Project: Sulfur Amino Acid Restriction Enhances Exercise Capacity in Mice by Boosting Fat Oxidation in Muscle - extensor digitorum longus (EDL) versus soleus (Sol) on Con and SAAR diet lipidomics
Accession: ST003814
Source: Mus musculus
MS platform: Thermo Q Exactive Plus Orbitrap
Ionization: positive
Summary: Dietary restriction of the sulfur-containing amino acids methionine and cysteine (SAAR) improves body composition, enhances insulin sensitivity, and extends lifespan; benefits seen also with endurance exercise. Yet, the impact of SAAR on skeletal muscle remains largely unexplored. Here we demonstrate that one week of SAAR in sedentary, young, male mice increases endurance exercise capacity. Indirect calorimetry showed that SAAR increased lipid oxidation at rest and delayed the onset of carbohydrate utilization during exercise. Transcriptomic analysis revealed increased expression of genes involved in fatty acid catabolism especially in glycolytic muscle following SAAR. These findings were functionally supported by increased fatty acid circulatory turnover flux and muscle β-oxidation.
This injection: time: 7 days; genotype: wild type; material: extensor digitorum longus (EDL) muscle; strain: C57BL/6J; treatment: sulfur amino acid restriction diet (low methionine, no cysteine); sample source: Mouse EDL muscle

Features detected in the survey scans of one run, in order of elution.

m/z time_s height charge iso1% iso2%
355.282 552 1.4e5 - - -
351.325 552 9.7e4 - - -
362.186 552 5.9e4 - - -
390.313 552 5.6e4 - - -
378.358 552 4.7e4 - - -
406.389 552 3.8e4 - - -
567.350 552 2.7e4 - - -
263.237 553 2.1e5 1 22 -
420.332 553 1.6e5 1 19 -
533.718 553 4.4e4 - - -
501.376 553 3.7e4 - - -
434.311 553 3.1e4 - - -
291.196 553 3.1e4 - - -
315.174 555 3.4e5 1 27 -
280.263 555 2.8e5 1 21 -
920.688 555 1.9e5 1 44 -
302.245 555 8.3e4 - - -
389.268 555 7.9e4 - - -
333.300 555 7.2e4 - - -
469.361 555 7.1e4 2 51 -
259.242 555 4.2e4 - - -
686.541 555 3.7e4 - - -
479.393 555 3.2e4 - - -
480.368 555 2.8e4 - - -
769.547 556 3.0e5 2 71 -
337.156 556 1.1e5 - - -
446.275 556 3.7e4 - - -
295.151 556 2.3e4 - - -
375.323 558 5.7e4 - - -
770.734 558 5.3e4 1 61 -
784.750 558 5.1e4 - - -
438.227 558 2.8e4 - - -
635.457 558 2.4e4 - - -
747.534 559 3.3e5 2 77 -
876.662 559 2.2e5 1 50 -
300.289 559 1.1e5 - - -
299.200 559 8.7e4 - - -
504.368 559 5.1e4 - - -
291.081 559 4.7e4 - - -
796.750 559 4.6e4 - - -
